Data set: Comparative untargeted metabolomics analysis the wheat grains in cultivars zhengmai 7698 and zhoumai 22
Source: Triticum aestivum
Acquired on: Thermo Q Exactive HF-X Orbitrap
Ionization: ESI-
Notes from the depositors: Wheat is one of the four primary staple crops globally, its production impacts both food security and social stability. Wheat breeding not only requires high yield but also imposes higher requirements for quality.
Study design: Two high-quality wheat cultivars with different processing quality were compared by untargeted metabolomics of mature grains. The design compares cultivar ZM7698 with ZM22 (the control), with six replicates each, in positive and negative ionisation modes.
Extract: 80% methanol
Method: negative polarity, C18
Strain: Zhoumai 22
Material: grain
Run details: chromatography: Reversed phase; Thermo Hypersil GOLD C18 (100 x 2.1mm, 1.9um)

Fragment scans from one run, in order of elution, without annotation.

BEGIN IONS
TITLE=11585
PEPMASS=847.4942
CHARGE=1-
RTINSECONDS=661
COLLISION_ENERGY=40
300.9940 999
711.3548 241
711.2367 136
203.8996 130
340.0343 120
373.3874 109
END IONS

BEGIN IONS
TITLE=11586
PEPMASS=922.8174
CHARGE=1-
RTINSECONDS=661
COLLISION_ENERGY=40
300.9965 999
178.9435 174
228.0807 169
163.8427 168
222.2145 163
END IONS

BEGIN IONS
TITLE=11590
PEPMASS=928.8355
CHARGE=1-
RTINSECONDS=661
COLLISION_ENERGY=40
301.0111 999
300.9682 741
711.0000 565
756.3320 248
128.1424 241
621.5610 220
348.3181 217
END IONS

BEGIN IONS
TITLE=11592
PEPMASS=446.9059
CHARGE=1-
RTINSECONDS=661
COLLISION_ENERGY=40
174.9555 999
146.9604 442
242.9434 439
300.9764 112
310.9348 62
118.9661 46
301.0184 32
END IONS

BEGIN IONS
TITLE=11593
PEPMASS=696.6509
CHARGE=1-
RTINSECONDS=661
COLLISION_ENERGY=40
696.6513 999
300.9792 447
351.3642 417
397.3748 168
267.2355 166
299.1405 105
309.0379 91
END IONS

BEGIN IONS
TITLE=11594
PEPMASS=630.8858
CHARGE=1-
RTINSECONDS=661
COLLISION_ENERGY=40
301.0063 999
300.9632 365
231.1186 146
247.1572 137
177.8617 127
182.0920 117
92.0673 107
END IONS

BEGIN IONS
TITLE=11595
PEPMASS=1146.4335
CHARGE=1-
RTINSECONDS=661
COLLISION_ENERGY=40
213.9735 999
213.9469 684
300.9906 447
165.8306 116
91.0241 103
381.0576 102
END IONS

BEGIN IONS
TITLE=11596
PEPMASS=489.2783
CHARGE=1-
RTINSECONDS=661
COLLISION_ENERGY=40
283.1106 999
300.9693 135
301.0130 132
148.9580 97
125.0250 88
267.0841 50
125.0153 44
283.0784 41
284.9349 35
135.1342 30
END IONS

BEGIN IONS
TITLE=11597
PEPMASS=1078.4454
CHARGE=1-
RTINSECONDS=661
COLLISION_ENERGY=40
300.9990 999
709.7432 271
447.8465 124
303.0176 122
END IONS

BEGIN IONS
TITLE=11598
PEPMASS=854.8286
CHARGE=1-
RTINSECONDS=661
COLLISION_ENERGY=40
300.9733 999
221.7535 823
301.0240 504
617.2328 403
221.7752 384
414.3780 351
220.2460 328
460.1351 320
349.4101 313
455.2020 312
END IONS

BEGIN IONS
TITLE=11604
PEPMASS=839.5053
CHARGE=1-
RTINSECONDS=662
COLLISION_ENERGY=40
300.9798 999
311.8470 350
657.8668 335
264.8649 296
115.0099 285
638.8051 279
244.8844 275
84.8864 273
201.9233 262
END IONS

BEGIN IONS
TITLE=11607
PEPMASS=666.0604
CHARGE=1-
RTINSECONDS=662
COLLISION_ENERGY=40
300.9971 999
666.0686 502
549.5195 194
56.0205 161
57.0241 160
END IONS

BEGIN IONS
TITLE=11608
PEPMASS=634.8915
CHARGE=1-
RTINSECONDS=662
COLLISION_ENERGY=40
300.9769 999
62.5530 231
62.5562 209
113.2921 130
129.6950 128
57.1695 127
68.7597 121
END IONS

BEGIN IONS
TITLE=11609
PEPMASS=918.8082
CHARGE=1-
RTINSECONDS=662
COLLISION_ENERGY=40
300.9662 999
301.0197 992
221.7458 960
221.7667 743
340.7396 586
734.0732 575
462.9468 501
560.0983 469
END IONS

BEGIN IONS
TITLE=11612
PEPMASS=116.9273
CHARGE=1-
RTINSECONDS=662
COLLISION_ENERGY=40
116.9283 999
99.9249 215
51.9235 145
50.0158 129
END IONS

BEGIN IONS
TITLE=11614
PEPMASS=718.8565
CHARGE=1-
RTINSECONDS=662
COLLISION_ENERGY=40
301.0029 999
300.9687 988
414.7491 748
298.0113 692
157.2016 687
251.2671 684
END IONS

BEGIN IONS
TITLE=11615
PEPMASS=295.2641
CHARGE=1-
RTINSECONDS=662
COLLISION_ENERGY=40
295.2635 999
158.9776 658
130.9824 332
226.9656 114
114.9876 103
86.9932 42
102.9881 34
275.0163 25
178.9944 23
END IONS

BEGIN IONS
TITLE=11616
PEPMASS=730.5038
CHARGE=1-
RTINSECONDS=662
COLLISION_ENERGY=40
214.0774 999
214.1035 546
300.9957 370
255.2362 367
271.2316 214
152.9962 205
78.9583 200
697.2676 106
620.5520 102
581.2624 102
300.9599 98
51.0575 93
130.8893 91
360.3628 89
207.8716 86
52.9263 81
70.9419 79
END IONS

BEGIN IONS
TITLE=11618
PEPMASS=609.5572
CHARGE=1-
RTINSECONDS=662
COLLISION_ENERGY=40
301.0101 999
300.9666 944
416.8776 317
179.0310 266
END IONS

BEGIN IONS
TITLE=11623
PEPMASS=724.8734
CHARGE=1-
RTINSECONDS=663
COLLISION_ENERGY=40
218.1533 999
218.1262 982
112.9855 731
301.0025 460
316.9519 337
248.9631 312
152.8582 307
401.9977 290
END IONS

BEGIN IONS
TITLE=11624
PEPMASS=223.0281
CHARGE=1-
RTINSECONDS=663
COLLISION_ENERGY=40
223.0281 999
74.9896 80
149.0087 70
206.9966 38
93.0002 19
182.9891 8
112.9858 7
202.9958 7
150.9894 6
END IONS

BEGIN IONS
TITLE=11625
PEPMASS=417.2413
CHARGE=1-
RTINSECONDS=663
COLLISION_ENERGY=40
281.2486 999
417.2419 255
152.9951 165
281.2163 38
301.0096 34
END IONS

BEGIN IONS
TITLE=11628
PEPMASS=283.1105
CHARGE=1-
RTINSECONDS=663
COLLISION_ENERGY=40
283.1106 999
267.0791 100
268.0907 27
263.0185 16
242.9894 16
235.0013 15
277.8271 11
56.0779 10
94.0474 10
153.1736 10
END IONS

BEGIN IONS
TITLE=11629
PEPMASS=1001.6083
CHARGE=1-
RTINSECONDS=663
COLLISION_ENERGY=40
279.2329 999
300.9738 543
280.2408 397
301.0161 283
710.2856 237
78.9585 153
898.8968 144
111.9232 112
END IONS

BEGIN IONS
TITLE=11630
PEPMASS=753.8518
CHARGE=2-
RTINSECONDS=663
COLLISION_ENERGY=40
214.7541 999
300.9737 187
301.0130 166
433.0980 84
378.2925 77
END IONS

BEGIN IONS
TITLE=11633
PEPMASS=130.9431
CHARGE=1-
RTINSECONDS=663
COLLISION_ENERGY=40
62.4139 999
89.6576 859
51.2642 811
END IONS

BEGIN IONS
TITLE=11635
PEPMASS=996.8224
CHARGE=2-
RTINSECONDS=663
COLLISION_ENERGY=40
215.1895 999
300.9858 265
142.9265 90
931.0589 87
176.5839 83
END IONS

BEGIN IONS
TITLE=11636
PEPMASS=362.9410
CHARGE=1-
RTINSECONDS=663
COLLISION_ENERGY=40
158.9776 999
130.9824 418
226.9658 392
295.2644 343
301.0048 237
114.9874 152
300.9628 70
343.0021 49
351.8477 38
102.9885 37
END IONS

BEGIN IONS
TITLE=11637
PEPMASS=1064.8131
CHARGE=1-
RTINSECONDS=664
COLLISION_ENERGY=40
300.9966 999
713.1452 165
713.2812 155
599.4856 99
315.8742 84
325.1417 78
210.9381 76
330.0263 75
END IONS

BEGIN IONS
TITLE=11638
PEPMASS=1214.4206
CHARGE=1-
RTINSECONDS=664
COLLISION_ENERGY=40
300.9964 999
335.9059 257
137.0492 240
536.3008 236
541.6480 230
178.7802 217
END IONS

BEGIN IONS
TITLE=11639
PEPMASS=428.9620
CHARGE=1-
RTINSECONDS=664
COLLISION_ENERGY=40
300.9886 999
89.0232 779
157.0107 754
112.9855 191
225.0007 176
123.0457 138
207.9019 118
184.0292 116
73.0140 110
69.0484 97
END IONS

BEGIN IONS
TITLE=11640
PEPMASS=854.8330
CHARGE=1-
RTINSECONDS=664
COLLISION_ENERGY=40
301.0073 999
79.9998 371
596.5264 338
300.9642 316
498.4580 298
570.8735 287
230.2630 266
153.1637 239
78.0096 234
END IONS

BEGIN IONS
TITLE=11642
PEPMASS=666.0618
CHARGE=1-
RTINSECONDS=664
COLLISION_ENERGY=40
221.7493 999
301.0012 892
306.2916 617
221.7704 511
300.9557 490
491.9017 484
227.0896 451
223.1857 443
END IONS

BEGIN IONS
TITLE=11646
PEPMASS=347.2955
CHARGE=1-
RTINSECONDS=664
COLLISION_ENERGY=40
347.2956 999
305.2852 75
81.0334 23
279.2323 13
303.3110 10
122.0377 9
300.9752 7
301.0171 6
END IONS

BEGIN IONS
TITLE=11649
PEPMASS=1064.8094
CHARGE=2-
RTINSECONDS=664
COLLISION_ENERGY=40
301.0040 999
710.6373 405
300.9619 264
1116.4202 184
1691.8673 183
1116.1559 179
648.8536 172
1132.0500 153
END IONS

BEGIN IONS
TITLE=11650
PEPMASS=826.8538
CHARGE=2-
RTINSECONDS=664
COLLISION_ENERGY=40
301.0062 999
279.2328 715
766.5394 440
710.9529 394
664.6318 360
337.3494 324
646.6119 317
524.8791 228
471.0277 222
389.3281 220
1071.2598 217
146.4643 202
END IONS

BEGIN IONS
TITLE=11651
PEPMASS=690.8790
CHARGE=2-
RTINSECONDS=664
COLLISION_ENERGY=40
301.0057 999
711.1625 244
215.3458 158
380.2258 150
END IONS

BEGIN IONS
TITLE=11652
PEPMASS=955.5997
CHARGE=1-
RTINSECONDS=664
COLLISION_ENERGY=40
300.9873 999
295.2309 442
710.6684 345
397.1364 147
523.9445 144
159.1820 129
512.6873 124
71.0526 123
67.9381 109
94.0150 108
END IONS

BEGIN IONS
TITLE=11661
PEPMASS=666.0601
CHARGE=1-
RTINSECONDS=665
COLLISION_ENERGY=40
217.9978 999
218.0236 883
666.0674 868
300.9907 538
124.8478 332
61.9441 283
216.2206 282
451.1816 279
END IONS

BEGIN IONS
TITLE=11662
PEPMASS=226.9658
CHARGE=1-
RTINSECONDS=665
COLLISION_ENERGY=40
158.9778 999
130.9827 792
114.9877 164
102.9874 112
86.9934 80
178.9938 61
142.9931 48
162.9999 46
140.9963 40
206.9889 38
70.9981 36
92.9948 32
END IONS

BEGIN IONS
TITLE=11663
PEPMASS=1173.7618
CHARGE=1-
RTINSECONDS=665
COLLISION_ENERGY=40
1173.7585 999
257.1542 387
215.9436 379
215.9700 170
300.9754 118
301.0087 105
277.1850 68
833.5264 64
387.2240 61
822.4160 59
307.8923 58
479.4550 57
161.2018 55
END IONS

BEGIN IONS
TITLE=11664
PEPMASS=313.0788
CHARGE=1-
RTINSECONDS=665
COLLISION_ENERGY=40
91.0209 999
74.9896 256
215.9578 120
221.7507 89
215.9205 87
93.0005 83
300.9934 73
264.9882 58
297.0521 52
272.9975 49
276.9870 46
123.0694 41
215.9942 37
END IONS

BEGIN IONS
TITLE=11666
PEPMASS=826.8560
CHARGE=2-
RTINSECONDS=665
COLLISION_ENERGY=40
300.9860 999
712.8041 310
279.2336 298
766.5339 212
646.6039 142
196.6744 92
480.0276 90
356.1682 90
318.3197 83
END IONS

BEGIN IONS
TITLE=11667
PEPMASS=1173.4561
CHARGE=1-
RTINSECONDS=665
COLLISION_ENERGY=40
213.9177 999
257.1586 235
300.9766 211
171.0054 81
155.9197 58
129.9191 55
85.8870 55
END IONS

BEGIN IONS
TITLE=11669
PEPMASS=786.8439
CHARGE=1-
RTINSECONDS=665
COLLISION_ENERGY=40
214.9358 999
300.9862 273
152.1684 83
140.1600 78
75.8986 75
447.6739 71
END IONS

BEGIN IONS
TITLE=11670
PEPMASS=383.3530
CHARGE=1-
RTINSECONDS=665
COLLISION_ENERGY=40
383.3540 999
110.9747 890
178.9628 478
300.9762 353
337.3469 259
301.0173 103
178.9484 71
332.8477 52
298.2952 45
121.8752 44
329.8144 41
184.8821 38
118.0827 35
END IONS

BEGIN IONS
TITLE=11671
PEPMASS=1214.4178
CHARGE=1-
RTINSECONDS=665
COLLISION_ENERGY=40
214.0351 999
214.0099 162
301.0122 157
300.9724 135
279.2327 105
283.1494 75
304.8889 74
END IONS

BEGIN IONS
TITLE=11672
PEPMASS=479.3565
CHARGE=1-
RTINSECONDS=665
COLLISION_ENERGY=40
479.3573 999
301.0041 369
206.9001 130
300.9620 93
274.8889 71
337.1903 53
342.8770 53
156.9214 48
351.2063 47
68.1002 32
END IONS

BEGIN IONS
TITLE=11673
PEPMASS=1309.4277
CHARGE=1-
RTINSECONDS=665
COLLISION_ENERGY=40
300.9938 999
710.0912 286
1298.2821 140
190.9021 120
END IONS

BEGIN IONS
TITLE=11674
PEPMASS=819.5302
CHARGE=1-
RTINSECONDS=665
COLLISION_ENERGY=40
300.9908 999
714.0812 322
352.1350 82
297.7235 81
243.0278 72
END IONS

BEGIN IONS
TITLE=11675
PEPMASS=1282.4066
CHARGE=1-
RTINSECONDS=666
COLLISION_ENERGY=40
300.9597 999
301.0242 860
221.7448 457
221.7661 412
301.0812 327
300.8471 311
714.1973 289
713.9528 274
152.9967 255
358.4181 249
300.8998 248
END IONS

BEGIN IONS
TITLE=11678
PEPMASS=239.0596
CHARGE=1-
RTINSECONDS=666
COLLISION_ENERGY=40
223.0282 999
102.9557 236
91.0210 70
74.9896 55
216.9428 40
239.0581 35
223.0049 33
149.0087 32
END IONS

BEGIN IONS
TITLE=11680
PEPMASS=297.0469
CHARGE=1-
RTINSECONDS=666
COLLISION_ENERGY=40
297.0477 999
214.1098 733
149.0087 512
264.9847 221
160.9775 213
132.9821 207
228.9912 109
276.9930 109
281.0201 109
214.0847 107
92.9273 76
228.9669 60
146.9620 46
142.9315 46
END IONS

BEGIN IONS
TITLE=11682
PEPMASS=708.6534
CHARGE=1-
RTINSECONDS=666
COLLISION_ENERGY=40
300.9952 999
708.6592 460
365.3824 210
631.2240 188
180.0180 166
202.2465 161
54.9462 158
END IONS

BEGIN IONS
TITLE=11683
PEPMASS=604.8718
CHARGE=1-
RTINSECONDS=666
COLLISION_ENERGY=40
300.9712 999
301.0144 659
403.2866 196
219.9109 157
61.9967 152
END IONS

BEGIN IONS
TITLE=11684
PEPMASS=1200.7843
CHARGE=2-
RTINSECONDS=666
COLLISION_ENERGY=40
300.9979 999
710.7275 323
817.4431 143
1325.8423 139
374.8568 125
234.6923 124
215.9275 120
241.0625 108
END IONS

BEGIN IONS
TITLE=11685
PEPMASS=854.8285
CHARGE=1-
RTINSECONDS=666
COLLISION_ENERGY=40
300.9915 999
710.8053 352
622.2920 123
519.4891 122
568.1105 121
192.2386 115
124.9512 113
526.6542 110
END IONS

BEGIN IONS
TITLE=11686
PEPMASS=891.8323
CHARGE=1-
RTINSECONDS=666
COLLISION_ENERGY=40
301.0015 999
221.7461 571
221.7689 369
286.7460 292
300.9456 290
616.4688 286
116.9436 258
402.1080 243
74.1072 237
END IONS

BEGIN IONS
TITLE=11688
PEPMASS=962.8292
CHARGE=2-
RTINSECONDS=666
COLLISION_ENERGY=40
216.3290 999
300.9939 318
255.2332 244
279.2332 186
280.2342 133
397.1375 124
272.0321 109
163.0757 103
END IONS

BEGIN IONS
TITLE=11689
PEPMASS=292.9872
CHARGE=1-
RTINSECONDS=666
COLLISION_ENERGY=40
89.0232 999
96.9590 985
157.0110 669
292.9878 158
272.9979 102
252.9905 99
236.1087 95
END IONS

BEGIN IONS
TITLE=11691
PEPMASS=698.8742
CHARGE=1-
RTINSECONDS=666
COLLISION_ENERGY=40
300.9867 999
374.2948 610
628.3116 369
118.0507 365
282.8165 338
687.3003 334
455.2887 317
202.0399 317
173.8024 315
58.9966 299
END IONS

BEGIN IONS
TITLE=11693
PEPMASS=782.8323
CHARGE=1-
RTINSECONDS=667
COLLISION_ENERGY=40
300.9697 999
301.0108 995
711.3088 621
137.1503 356
399.9188 332
118.0002 313
END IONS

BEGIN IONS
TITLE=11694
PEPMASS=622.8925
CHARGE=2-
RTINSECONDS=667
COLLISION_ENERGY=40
213.6786 999
300.9890 264
1145.5962 62
1110.8876 61
129.6379 55
804.0331 52
369.7179 50
378.2853 49
186.8715 48
433.4061 46
END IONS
